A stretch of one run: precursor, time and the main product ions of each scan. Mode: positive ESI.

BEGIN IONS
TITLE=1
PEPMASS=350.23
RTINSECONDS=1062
234.188 7
278.290 5
286.340 8
287.133 40
304.161 12
305.124 26
306.169 5
314.072 12
315.162 16
318.205 4
322.225 9
330.247 4
332.131 100
333.020 38
END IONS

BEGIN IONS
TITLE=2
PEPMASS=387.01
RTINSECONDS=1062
259.103 5
259.989 5
323.178 7
327.018 7
340.165 7
341.211 24
342.178 5
343.000 6
350.157 4
351.027 17
354.859 4
359.183 12
368.178 21
369.104 100
END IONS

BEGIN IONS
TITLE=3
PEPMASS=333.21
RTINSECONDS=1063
127.140 4
205.122 3
206.036 4
206.911 3
209.068 4
251.202 4
259.181 5
269.214 9
273.238 5
287.096 24
289.115 3
297.210 22
315.120 100
315.663 6
END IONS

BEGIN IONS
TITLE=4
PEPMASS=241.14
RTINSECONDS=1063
120.962 36
124.873 3
134.988 35
163.070 17
177.166 4
181.056 39
185.034 5
195.123 13
197.141 7
199.040 10
205.030 65
208.952 5
213.147 7
222.988 100
END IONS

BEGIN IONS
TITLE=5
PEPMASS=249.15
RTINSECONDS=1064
137.112 4
161.178 4
175.132 6
185.117 4
187.147 15
189.081 12
191.049 6
193.183 7
203.099 39
207.259 9
213.095 8
217.157 4
221.072 9
230.984 100
END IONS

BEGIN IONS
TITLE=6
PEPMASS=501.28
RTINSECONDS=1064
373.137 27
374.252 5
437.133 7
438.139 4
439.169 9
446.946 5
454.769 4
455.295 14
457.387 9
465.169 18
469.227 5
471.216 3
483.118 100
484.227 10
END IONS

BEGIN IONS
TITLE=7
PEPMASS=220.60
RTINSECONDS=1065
151.046 13
161.173 24
174.005 13
175.114 29
176.166 17
177.122 14
178.065 19
179.038 19
189.210 13
192.191 16
193.131 30
202.040 100
203.113 90
204.060 18
END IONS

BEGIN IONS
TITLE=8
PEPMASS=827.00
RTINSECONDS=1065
403.290 9
698.660 14
727.134 10
737.210 8
763.977 9
772.195 11
772.980 9
782.382 18
790.155 19
791.390 15
796.351 9
805.659 8
808.212 56
809.073 100
END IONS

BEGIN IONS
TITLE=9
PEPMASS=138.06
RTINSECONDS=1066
55.944 9
81.942 7
95.031 19
95.941 87
96.939 93
109.032 11
110.027 74
120.013 100
121.100 51
123.114 5
END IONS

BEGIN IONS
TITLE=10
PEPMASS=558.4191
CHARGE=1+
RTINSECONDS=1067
233.109 6
348.823 4
431.178 6
459.377 4
495.081 4
497.431 4
512.604 3
513.157 6
514.400 3
515.312 8
522.051 4
522.995 13
540.078 52
541.138 100
END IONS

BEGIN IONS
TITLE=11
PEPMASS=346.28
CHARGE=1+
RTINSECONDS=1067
226.219 96
227.153 100
300.228 2
328.168 13
329.060 5
END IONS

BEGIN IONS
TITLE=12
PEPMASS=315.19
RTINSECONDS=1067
173.124 5
187.041 4
227.067 4
231.133 4
241.022 17
255.057 12
257.110 6
259.026 6
269.068 27
271.056 5
273.105 6
279.114 10
287.124 9
297.019 100
END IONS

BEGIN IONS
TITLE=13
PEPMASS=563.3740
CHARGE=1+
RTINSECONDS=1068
435.312 11
447.372 7
483.172 6
487.462 6
500.213 7
505.184 8
509.003 9
517.290 12
519.226 12
527.272 19
531.197 6
544.445 15
545.195 100
546.105 24
END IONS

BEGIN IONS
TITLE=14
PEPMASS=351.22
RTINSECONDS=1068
223.094 2
287.151 5
291.139 3
297.279 4
305.093 13
309.126 2
315.113 14
316.104 3
319.005 4
323.139 3
332.315 3
333.040 100
334.125 4
END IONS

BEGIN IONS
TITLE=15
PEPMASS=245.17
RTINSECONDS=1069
134.938 4
171.196 5
174.974 7
185.156 12
187.225 6
189.047 9
199.135 8
201.116 5
202.974 17
207.198 5
209.209 7
217.202 12
227.101 100
227.937 5
END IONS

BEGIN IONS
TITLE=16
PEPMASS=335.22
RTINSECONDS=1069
207.144 4
221.097 3
243.170 3
256.909 4
271.192 9
273.158 4
275.052 5
277.132 4
281.134 5
289.060 15
291.091 5
299.147 22
307.223 5
317.068 100
END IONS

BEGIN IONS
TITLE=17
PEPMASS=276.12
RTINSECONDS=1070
165.993 6
183.171 6
216.079 13
229.096 10
230.075 25
232.125 16
234.104 9
240.146 7
248.167 20
257.165 14
258.054 100
259.074 7
261.160 6
276.124 25
END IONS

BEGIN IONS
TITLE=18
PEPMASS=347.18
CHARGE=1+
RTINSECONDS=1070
187.085 3
226.209 36
227.238 100
228.200 11
233.241 4
259.113 3
273.083 3
283.078 6
287.080 5
301.119 10
311.126 9
319.131 3
329.089 71
330.062 3
END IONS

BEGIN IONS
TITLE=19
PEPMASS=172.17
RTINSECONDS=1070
88.979 3
116.006 39
130.082 100
154.033 4
154.945 2
END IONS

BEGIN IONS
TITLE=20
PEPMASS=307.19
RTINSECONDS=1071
201.120 4
233.192 5
243.110 7
245.122 5
247.085 8
249.289 5
253.267 4
261.136 18
263.315 5
271.080 18
279.331 5
288.338 10
289.129 100
290.087 4
END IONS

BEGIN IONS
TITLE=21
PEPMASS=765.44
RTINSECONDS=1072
413.082 11
443.126 5
457.655 6
564.483 6
637.258 7
643.063 8
657.317 5
711.270 13
715.951 7
719.442 21
721.233 8
729.185 41
747.111 100
747.888 11
END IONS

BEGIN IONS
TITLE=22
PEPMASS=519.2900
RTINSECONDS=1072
391.208 18
392.160 7
437.389 5
455.193 7
457.365 7
459.118 15
465.224 8
473.049 13
475.078 9
483.279 31
491.213 7
501.025 100
501.576 9
502.136 9
END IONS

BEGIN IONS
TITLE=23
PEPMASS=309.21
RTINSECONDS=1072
205.097 3
215.065 4
231.113 3
235.179 5
249.182 10
251.088 5
263.163 14
265.189 5
266.969 7
273.085 16
281.088 8
290.195 6
291.087 100
292.087 7
END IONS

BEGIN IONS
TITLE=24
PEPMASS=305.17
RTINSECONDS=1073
227.083 5
231.021 6
241.143 5
243.304 5
244.151 7
245.121 10
249.159 6
259.116 21
261.133 7
263.236 7
269.130 16
277.126 6
286.043 7
287.094 100
END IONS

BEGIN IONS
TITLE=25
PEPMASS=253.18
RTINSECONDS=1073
149.059 5
175.060 4
177.103 4
193.076 9
197.078 7
207.052 11
209.137 7
209.946 4
211.129 8
217.000 8
220.969 3
225.192 12
235.110 100
236.108 4
END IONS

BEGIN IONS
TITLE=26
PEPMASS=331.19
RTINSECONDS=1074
203.098 15
238.960 4
243.150 11
257.032 3
267.071 9
271.003 9
273.125 4
285.153 17
287.203 8
289.262 3
295.163 14
299.126 4
303.165 8
313.108 100
END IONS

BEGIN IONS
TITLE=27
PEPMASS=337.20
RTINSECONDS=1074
207.223 3
235.299 3
263.115 4
273.068 3
277.216 8
283.186 4
291.158 14
293.265 2
295.122 3
301.126 21
305.157 4
309.141 4
319.107 100
320.131 5
END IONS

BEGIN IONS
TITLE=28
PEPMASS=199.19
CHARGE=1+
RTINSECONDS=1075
82.954 9
83.989 9
98.925 7
111.855 9
125.102 12
135.151 8
143.072 8
152.922 10
156.158 8
157.166 32
158.040 11
163.123 55
171.037 44
181.013 100
END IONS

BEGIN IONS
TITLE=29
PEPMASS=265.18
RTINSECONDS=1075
187.141 5
191.022 6
195.094 5
201.092 7
203.019 4
205.099 20
209.059 6
219.049 19
221.022 8
223.055 12
229.170 10
237.164 11
247.130 100
250.122 5
END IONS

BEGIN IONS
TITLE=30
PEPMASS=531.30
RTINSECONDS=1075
367.126 5
385.192 4
403.320 14
404.131 5
469.000 4
477.175 5
485.191 13
486.231 3
487.395 5
495.033 16
512.193 4
513.063 100
513.583 4
514.241 6
END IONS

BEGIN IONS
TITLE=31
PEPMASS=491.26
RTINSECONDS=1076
337.240 17
363.155 11
411.049 6
418.911 4
429.340 4
431.057 4
437.150 8
445.137 12
446.086 5
447.154 5
455.178 31
459.436 5
473.134 100
474.069 5
END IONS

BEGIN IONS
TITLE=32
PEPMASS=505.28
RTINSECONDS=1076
375.049 3
377.226 11
378.229 3
441.369 9
443.400 6
447.213 3
451.198 5
459.161 13
461.339 5
469.014 16
469.572 11
486.441 5
487.147 100
488.244 11
END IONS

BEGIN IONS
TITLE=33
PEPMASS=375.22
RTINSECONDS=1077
246.986 7
293.274 4
311.176 9
313.170 6
315.094 4
321.199 5
329.133 15
331.095 7
339.220 14
343.145 5
347.258 4
356.243 9
357.127 100
358.148 4
END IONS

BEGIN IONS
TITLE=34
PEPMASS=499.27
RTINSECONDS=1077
333.229 5
371.138 18
372.107 5
417.264 6
425.244 8
435.229 16
437.334 6
453.140 11
455.184 16
463.229 22
464.169 6
481.202 100
482.291 9
489.754 4
END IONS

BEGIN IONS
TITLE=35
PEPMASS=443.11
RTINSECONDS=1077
297.045 15
298.202 13
315.149 9
316.167 11
379.163 15
381.293 6
383.220 7
397.088 29
398.026 8
399.120 18
407.087 23
411.154 6
424.151 26
425.158 100
END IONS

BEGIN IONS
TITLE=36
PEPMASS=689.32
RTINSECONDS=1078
525.225 6
561.282 47
589.272 7
597.235 6
607.217 8
612.367 13
617.878 6
627.066 7
645.040 6
653.255 34
654.169 7
670.400 32
671.232 100
672.063 12
END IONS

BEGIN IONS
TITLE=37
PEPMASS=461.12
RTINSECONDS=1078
303.244 4
315.174 6
333.199 20
334.107 23
397.089 7
399.210 5
407.440 5
415.013 15
416.140 5
417.175 5
424.260 5
425.122 24
442.160 36
443.153 100
END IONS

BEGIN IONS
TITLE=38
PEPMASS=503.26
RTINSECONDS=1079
337.149 4
375.219 24
421.245 5
429.171 5
439.119 10
441.111 7
449.100 5
457.092 17
459.169 10
467.118 25
468.260 6
484.455 12
485.161 100
486.043 13
END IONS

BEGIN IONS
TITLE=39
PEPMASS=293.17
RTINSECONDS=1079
219.166 16
229.099 4
231.061 4
233.076 12
237.089 4
247.104 18
249.099 7
251.221 3
257.081 10
260.988 7
265.165 8
274.138 8
275.045 100
276.081 3
END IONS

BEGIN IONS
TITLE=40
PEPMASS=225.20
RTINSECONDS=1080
83.089 4
99.907 100
108.878 4
123.084 5
137.015 3
143.059 9
155.056 4
165.004 10
179.082 7
183.155 6
188.968 5
197.041 11
206.963 57
210.143 5
END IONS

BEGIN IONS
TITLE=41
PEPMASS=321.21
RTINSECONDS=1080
225.075 4
228.997 3
239.021 3
247.176 4
257.171 6
259.237 5
261.096 12
263.132 5
275.065 21
277.196 4
285.038 16
289.104 3
293.000 6
303.046 100
END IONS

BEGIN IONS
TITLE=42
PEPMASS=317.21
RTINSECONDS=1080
189.106 4
191.111 3
239.101 3
243.172 5
247.134 4
253.094 8
255.210 3
257.151 6
263.316 3
271.104 21
273.247 4
281.081 11
289.062 7
299.113 100
END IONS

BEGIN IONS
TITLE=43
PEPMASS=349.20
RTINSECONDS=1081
225.015 2
257.050 2
261.094 3
275.011 2
285.218 4
287.198 3
289.170 6
295.107 3
303.090 13
305.032 3
313.073 20
321.118 5
331.066 100
332.069 6
END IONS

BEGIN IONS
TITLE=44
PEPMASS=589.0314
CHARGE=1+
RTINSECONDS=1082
316.994 6
335.067 13
405.229 7
442.746 8
461.160 22
463.404 6
527.265 13
535.167 11
543.266 13
544.211 17
552.208 15
553.135 36
570.248 80
571.217 100
END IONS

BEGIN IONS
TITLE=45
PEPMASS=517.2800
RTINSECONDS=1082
389.175 23
390.155 6
417.314 5
453.178 7
455.307 12
457.172 4
471.106 13
472.250 4
473.114 9
481.106 27
485.192 5
488.961 4
498.496 6
499.121 100
END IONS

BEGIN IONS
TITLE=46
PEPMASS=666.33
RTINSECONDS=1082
345.065 76
362.942 45
430.993 66
517.150 34
534.868 84
539.250 26
603.291 29
607.280 41
621.035 40
630.057 52
630.874 45
647.950 100
648.469 84
649.043 49
END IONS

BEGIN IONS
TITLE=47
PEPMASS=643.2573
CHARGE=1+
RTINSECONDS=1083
281.053 42
299.048 19
367.106 81
385.172 76
453.040 95
454.231 8
471.162 91
515.289 15
539.137 91
557.193 100
599.286 8
607.173 18
624.363 11
625.142 73
END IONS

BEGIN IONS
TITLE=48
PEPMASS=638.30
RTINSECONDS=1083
345.099 8
362.893 4
431.042 5
516.833 3
535.037 21
574.898 2
593.188 3
594.303 7
595.374 3
602.150 4
602.919 15
619.422 8
620.843 100
END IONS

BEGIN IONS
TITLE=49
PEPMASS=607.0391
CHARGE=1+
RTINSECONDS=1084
281.220 8
478.375 14
479.238 26
524.740 8
545.206 16
553.269 12
561.079 12
562.096 8
562.896 18
570.101 8
571.176 28
588.255 37
589.071 100
590.040 8
END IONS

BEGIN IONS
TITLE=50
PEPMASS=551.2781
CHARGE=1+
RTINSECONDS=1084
405.014 8
469.095 6
487.141 6
489.319 5
497.205 12
504.947 15
506.192 7
507.306 13
515.091 35
515.789 4
516.426 7
532.304 16
533.156 100
534.161 17
END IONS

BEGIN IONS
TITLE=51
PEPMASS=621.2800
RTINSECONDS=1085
344.981 17
430.929 10
448.894 24
517.011 29
534.885 69
561.354 10
563.566 12
574.852 8
576.434 12
577.272 12
585.346 14
585.997 7
603.090 100
604.007 10
END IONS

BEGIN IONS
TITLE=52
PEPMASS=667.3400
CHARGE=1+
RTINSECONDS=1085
344.982 28
346.001 19
430.971 22
432.075 29
448.909 21
450.076 20
517.277 21
517.914 19
534.870 26
536.089 46
539.222 22
620.835 30
631.371 22
649.116 100
END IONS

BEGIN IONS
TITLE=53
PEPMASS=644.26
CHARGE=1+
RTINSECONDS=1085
281.148 43
367.225 99
385.148 71
386.227 37
453.143 100
454.228 50
471.269 57
472.253 41
539.142 80
540.302 64
557.264 58
558.169 51
625.475 37
626.332 53
END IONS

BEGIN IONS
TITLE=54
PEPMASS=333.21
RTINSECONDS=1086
206.069 3
251.128 3
257.154 3
259.110 5
269.052 6
271.112 3
273.141 10
275.166 3
287.103 14
289.131 4
291.228 4
297.088 17
305.223 3
315.066 100
END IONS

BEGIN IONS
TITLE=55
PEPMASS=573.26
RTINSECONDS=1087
307.257 9
391.097 11
435.198 57
436.173 10
445.162 40
501.314 11
517.166 15
527.150 7
528.547 9
529.190 35
537.195 38
554.238 12
555.179 100
556.045 9
END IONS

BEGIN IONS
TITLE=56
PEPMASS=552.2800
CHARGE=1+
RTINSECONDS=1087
471.125 13
488.986 25
499.007 11
506.163 14
507.160 25
508.142 23
509.331 12
515.268 12
516.185 23
516.723 17
517.382 32
533.200 22
534.146 100
535.092 59
END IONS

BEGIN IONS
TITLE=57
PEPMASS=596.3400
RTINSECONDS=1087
469.303 11
497.213 14
515.083 37
532.500 16
533.197 50
550.977 56
553.323 9
557.939 8
559.292 14
560.163 23
560.910 32
578.085 100
578.921 56
579.423 23
END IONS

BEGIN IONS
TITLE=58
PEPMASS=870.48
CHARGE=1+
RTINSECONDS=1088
454.118 9
468.178 12
646.296 10
647.245 12
655.347 13
656.400 10
664.306 29
665.375 9
673.323 17
674.356 10
834.291 12
841.373 13
851.340 100
852.423 75
END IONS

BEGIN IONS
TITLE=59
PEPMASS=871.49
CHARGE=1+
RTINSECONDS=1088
468.084 5
606.375 6
646.542 5
647.404 8
648.250 6
664.188 7
665.241 20
674.343 14
834.392 8
835.146 10
842.594 7
843.566 6
852.446 100
853.396 52
END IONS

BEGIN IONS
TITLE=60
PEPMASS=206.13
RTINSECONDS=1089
80.971 13
93.000 6
94.922 20
97.000 10
100.005 5
106.893 11
108.932 8
110.945 8
114.096 12
134.974 81
153.017 100
170.130 57
178.061 8
188.012 24
END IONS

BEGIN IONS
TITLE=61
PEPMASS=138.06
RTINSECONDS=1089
69.050 12
82.045 4
94.928 7
95.940 100
96.966 77
110.045 35
110.986 7
120.080 26
121.051 5
122.999 12
END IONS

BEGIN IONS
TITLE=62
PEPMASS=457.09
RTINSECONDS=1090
293.172 8
311.141 10
329.139 19
393.159 6
395.207 5
410.920 16
412.188 5
413.184 5
420.259 9
421.095 20
429.245 5
438.256 26
439.085 100
440.175 6
END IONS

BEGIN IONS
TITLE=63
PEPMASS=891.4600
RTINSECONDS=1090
489.045 3
582.985 3
689.346 3
702.410 2
723.975 3
748.677 4
817.586 4
835.398 17
835.977 3
854.718 8
861.472 7
863.426 6
872.797 4
873.392 100
END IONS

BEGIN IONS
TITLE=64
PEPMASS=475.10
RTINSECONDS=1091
347.263 13
411.173 8
412.201 6
414.998 6
421.249 6
428.163 8
428.955 9
429.521 6
431.246 6
438.191 8
439.162 18
456.250 38
457.140 100
458.119 6
END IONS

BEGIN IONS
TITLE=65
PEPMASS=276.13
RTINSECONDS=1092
180.039 11
204.196 7
216.165 21
218.270 6
220.026 8
230.128 17
232.188 7
234.116 11
240.186 15
244.252 10
248.158 27
257.070 17
258.052 100
259.144 15
END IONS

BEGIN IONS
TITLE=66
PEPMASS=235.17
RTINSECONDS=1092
109.036 4
122.955 4
146.970 4
161.002 6
174.944 21
177.081 4
179.019 29
189.172 24
190.996 5
193.062 12
199.198 10
207.178 13
217.037 100
217.987 6
END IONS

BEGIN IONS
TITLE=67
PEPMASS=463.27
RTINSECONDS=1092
335.143 17
399.259 6
401.347 4
403.256 10
409.194 5
417.189 11
427.167 20
428.399 4
431.225 4
436.191 6
444.295 20
445.168 100
446.153 11
454.090 5
END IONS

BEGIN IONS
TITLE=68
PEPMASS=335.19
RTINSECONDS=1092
189.186 6
190.193 5
205.187 3
207.040 7
208.025 4
233.211 6
271.083 8
275.304 6
279.100 3
289.081 17
291.129 3
299.073 23
303.097 4
317.166 100
END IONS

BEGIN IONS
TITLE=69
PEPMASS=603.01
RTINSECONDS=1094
313.183 6
439.081 6
475.230 18
475.881 7
539.212 7
541.381 9
543.478 6
555.937 8
557.207 22
559.394 6
566.172 13
567.056 43
584.256 58
585.013 100
END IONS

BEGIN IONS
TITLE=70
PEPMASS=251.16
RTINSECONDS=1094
135.124 3
137.103 3
175.097 2
187.061 5
190.997 6
193.189 5
195.099 6
205.149 11
207.158 6
209.140 8
215.079 5
223.132 5
233.041 100
234.094 3
END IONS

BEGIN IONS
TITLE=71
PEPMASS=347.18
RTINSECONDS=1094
219.171 5
226.168 4
227.205 10
245.086 4
255.203 4
265.249 9
283.142 7
287.058 10
301.154 18
303.118 4
311.033 10
319.283 8
329.070 100
329.805 4
END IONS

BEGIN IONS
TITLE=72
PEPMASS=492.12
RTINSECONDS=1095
337.096 48
364.099 28
392.455 12
429.122 24
432.077 14
446.141 12
447.044 45
448.315 10
456.083 23
457.006 22
460.124 12
473.233 42
474.183 100
475.111 29
END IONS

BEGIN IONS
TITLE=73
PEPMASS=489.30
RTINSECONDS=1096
361.181 15
371.284 5
397.294 10
415.349 6
425.281 8
429.278 44
430.234 11
435.242 6
443.153 18
453.209 26
454.163 5
470.183 7
471.075 100
472.040 10
END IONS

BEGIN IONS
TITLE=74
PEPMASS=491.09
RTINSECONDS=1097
327.117 6
337.140 23
345.110 27
363.154 18
427.128 8
428.232 7
429.353 5
430.266 17
445.067 13
447.294 5
454.375 12
455.117 29
472.250 25
473.108 100
END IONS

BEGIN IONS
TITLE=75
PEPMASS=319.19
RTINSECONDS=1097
163.012 3
213.179 3
227.132 3
231.076 3
245.017 4
255.260 5
257.232 2
259.029 7
273.112 22
275.230 4
277.093 3
283.147 14
291.151 4
301.139 100
END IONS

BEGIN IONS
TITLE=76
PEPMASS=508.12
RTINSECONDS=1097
322.734 11
380.310 15
429.148 11
444.130 10
445.052 29
461.215 11
463.093 42
463.978 12
471.183 22
472.158 25
473.056 39
489.213 100
490.175 78
491.158 94
END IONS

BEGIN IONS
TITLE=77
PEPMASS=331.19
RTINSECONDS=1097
203.098 5
225.136 3
241.214 4
247.126 3
267.182 3
269.143 4
271.097 9
285.094 14
287.166 7
295.190 12
299.044 3
303.222 9
313.142 100
314.123 4
END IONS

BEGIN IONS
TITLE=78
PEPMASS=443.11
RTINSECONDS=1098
297.199 10
315.202 18
316.136 5
379.166 6
381.094 6
383.129 6
397.095 16
398.148 5
399.118 7
407.134 14
410.736 6
424.196 18
425.026 100
426.166 5
END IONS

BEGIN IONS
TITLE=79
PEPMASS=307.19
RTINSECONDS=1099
153.088 3
229.037 4
235.181 2
247.018 5
249.092 3
251.123 3
261.073 16
271.088 16
274.990 2
277.202 3
279.230 4
288.212 9
289.121 100
290.114 5
END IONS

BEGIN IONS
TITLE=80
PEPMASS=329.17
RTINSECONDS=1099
147.020 3
229.209 3
251.032 3
265.115 10
267.249 3
269.130 7
283.116 21
285.156 7
286.818 4
293.088 26
296.739 3
301.078 9
311.127 100
312.154 9
END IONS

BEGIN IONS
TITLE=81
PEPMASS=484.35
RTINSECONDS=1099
338.229 4
356.304 5
357.126 26
421.084 9
430.176 4
438.047 7
438.889 13
440.303 11
441.280 7
442.205 5
448.073 13
449.221 13
466.183 65
467.165 100
END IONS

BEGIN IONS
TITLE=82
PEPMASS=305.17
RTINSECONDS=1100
162.990 10
203.111 4
231.145 5
241.163 5
245.118 9
247.066 8
259.127 18
261.198 4
263.054 4
269.061 14
277.138 8
286.261 6
287.097 100
288.056 4
END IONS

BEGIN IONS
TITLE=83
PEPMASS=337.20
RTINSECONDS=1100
173.068 21
191.110 11
209.184 6
210.146 4
259.183 3
273.213 3
277.081 3
283.278 3
291.140 10
301.146 11
305.101 6
309.197 2
319.032 100
320.180 3
END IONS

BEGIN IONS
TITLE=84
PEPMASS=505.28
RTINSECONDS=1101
359.255 5
377.318 11
378.074 5
409.824 4
423.147 3
441.312 6
451.418 4
455.165 3
459.395 11
461.243 6
469.256 18
486.330 3
487.118 100
488.095 6
END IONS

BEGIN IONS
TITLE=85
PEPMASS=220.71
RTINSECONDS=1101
133.089 7
148.998 8
160.992 23
164.015 7
175.124 39
177.080 18
177.918 15
179.185 19
192.106 19
193.054 12
202.068 43
203.113 100
204.078 16
206.144 7
END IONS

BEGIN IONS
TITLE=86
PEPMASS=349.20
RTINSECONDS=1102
257.138 5
265.129 4
271.150 3
275.037 3
285.077 4
287.199 4
289.135 7
303.071 11
305.099 3
313.194 12
317.170 3
321.110 5
331.150 100
332.085 4
END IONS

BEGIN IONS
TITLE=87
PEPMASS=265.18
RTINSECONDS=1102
99.969 3
152.989 3
187.078 8
191.137 3
201.206 6
205.051 16
207.097 4
209.077 4
219.052 21
221.065 6
223.030 6
229.202 5
237.077 6
247.106 100
END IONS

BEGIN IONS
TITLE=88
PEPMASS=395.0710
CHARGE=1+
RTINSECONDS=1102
150.988 8
152.031 13
169.023 17
169.967 36
236.036 31
254.183 28
267.239 7
268.117 100
351.101 9
359.139 8
361.137 7
377.233 34
378.160 34
379.055 14
END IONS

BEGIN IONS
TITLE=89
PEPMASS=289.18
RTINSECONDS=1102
150.991 38
161.996 6
191.078 5
215.105 7
225.160 5
227.140 5
229.062 14
233.137 10
243.088 23
247.176 4
253.183 7
257.144 5
261.150 11
271.084 100
END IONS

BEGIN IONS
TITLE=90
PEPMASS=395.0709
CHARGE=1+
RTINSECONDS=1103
122.961 7
151.006 17
161.064 6
165.015 5
167.020 6
169.079 39
190.130 4
193.090 6
197.116 5
234.996 29
253.119 25
267.178 100
376.177 4
377.095 11
END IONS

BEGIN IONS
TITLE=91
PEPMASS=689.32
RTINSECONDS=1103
300.964 8
486.562 5
561.250 46
562.396 8
616.593 6
627.123 11
643.161 11
645.233 12
646.229 7
653.042 29
657.179 5
670.252 32
671.157 100
672.187 10
END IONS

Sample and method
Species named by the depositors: Coral reef sea water
Instrument: 7T LTQ FT Ultra, Thermo Fisher Scientific
Treatment: off reef seawater
Method: reverse phase LC, positive ESI, FT-ICR
Setting: near-shore hard bottom reef
Material: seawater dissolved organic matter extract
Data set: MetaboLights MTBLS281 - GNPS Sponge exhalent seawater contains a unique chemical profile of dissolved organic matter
